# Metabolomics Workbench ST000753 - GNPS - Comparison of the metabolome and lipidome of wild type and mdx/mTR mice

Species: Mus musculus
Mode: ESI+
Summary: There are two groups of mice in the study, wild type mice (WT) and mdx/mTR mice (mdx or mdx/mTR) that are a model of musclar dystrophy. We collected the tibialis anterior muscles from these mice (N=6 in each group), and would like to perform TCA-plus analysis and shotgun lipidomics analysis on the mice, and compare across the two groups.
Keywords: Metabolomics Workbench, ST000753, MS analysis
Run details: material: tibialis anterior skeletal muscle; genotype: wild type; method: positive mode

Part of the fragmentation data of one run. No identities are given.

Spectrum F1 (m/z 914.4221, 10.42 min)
# mz;norm. int.
610.8718;999
609.8658;903
611.8781;791
612.8842;481
613.8912;204
608.8601;102

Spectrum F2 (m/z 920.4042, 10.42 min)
# mz;norm. int.
615.8974;999
614.8943;882
613.8911;370
616.9001;59

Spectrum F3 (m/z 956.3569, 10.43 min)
# mz;norm. int.
956.3644;999
59.0621;45
673.5269;18
922.2988;16
626.5266;16
604.5427;9
674.5013;9
699.5330;8
74.0997;8

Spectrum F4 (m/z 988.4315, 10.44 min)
# mz;norm. int.
988.4292;999
906.7537;222
88.1128;115
905.7483;17

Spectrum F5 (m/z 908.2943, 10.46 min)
# mz;norm. int.
625.5099;999
605.8398;936
355.0653;787
607.8541;702
626.5242;684
606.8394;673
603.5372;664
603.8303;661
624.5097;631
357.0714;560

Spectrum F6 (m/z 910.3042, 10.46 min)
# mz;norm. int.
910.2979;999
606.8474;104
605.8448;93
607.8613;92
608.8613;77
609.8661;72
610.8713;42
611.8814;34
357.0670;17
628.5210;16

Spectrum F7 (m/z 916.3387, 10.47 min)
# mz;norm. int.
916.3414;999
611.8795;385
612.8859;341
613.8914;133
616.5382;37
610.8747;35
602.5225;30
618.5540;30
617.5473;25

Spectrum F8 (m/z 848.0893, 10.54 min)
# mz;norm. int.
550.5003;999
576.5226;964
548.4658;899
575.4867;667
549.4962;543
547.4716;412
574.4818;399
575.5110;376
829.7407;355
574.5149;266

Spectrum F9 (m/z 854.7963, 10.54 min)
# mz;norm. int.
854.7987;999
580.5265;301
579.5235;207
581.5338;199
554.5109;164
553.5098;134
555.5121;92
578.5200;87
552.5073;52
577.5233;14

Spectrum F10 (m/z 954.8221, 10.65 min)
# mz;norm. int.
657.5807;999
937.8208;863
655.5656;797
627.5338;549
629.5509;429
599.5032;344
631.5656;258
601.5179;234
603.5338;138
919.8088;87

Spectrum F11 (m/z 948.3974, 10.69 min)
# mz;norm. int.
948.3985;999
644.9435;201
643.9348;159
611.8801;102
933.7971;68
612.8980;61
612.8707;49
645.9263;45
603.5178;44
933.7635;41

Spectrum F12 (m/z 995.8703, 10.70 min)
# mz;norm. int.
995.8660;999
910.7947;132
936.7385;27
59.0620;26
935.8057;14
935.7308;13
937.7602;12
935.7180;9
978.0021;7
934.7272;7

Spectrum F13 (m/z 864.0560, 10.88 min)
# mz;norm. int.
590.5593;999
564.5410;653
589.5532;427
563.5411;286
846.7946;252
578.5201;209
577.5164;116

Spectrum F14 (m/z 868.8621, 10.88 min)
# mz;norm. int.
581.5386;999
580.5363;966
579.5329;481

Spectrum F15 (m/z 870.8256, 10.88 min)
# mz;norm. int.
870.8260;999
582.5432;406
581.5396;309
583.5438;262
580.5341;156
579.5314;19
573.4886;17

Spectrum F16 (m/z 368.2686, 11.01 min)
# mz;norm. int.
88.1125;999
368.2711;766
89.1157;492
90.1211;67
323.3148;63
199.9686;41

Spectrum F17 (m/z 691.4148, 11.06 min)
# mz;norm. int.
413.2643;999
691.4131;344
301.1383;311

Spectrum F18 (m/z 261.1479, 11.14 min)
# mz;norm. int.
201.0605;999
98.9753;964
160.0013;535
226.1503;397
140.0013;396
244.1306;330
142.0390;315
159.0301;289
244.1869;275
160.0350;267

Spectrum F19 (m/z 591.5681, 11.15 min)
# mz;norm. int.
591.5701;999
574.3965;66
448.2564;25
85.1034;21
292.2333;11
248.2174;10
574.4255;9
69.0719;8
71.0882;7
57.0731;6

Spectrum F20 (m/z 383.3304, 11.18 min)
# mz;norm. int.
301.1400;999
383.3307;911

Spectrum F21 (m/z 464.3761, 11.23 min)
# mz;norm. int.
464.3716;999
74.0979;508
88.1111;45
447.4095;45
185.1073;26
149.0191;25

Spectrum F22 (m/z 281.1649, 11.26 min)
# mz;norm. int.
151.0273;999
150.0257;801
149.0218;607
281.1637;281
207.0909;246
206.0878;95
205.0849;41

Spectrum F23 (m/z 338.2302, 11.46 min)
# mz;norm. int.
59.0624;999
60.0825;301
60.0653;160
321.3156;77
149.0230;77
279.1577;66
88.1121;51

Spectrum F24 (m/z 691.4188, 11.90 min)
# mz;norm. int.
413.2657;999
691.4171;373
301.1404;318

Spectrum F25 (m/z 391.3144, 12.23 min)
# mz;norm. int.
149.0228;999
167.0332;147
279.1589;92
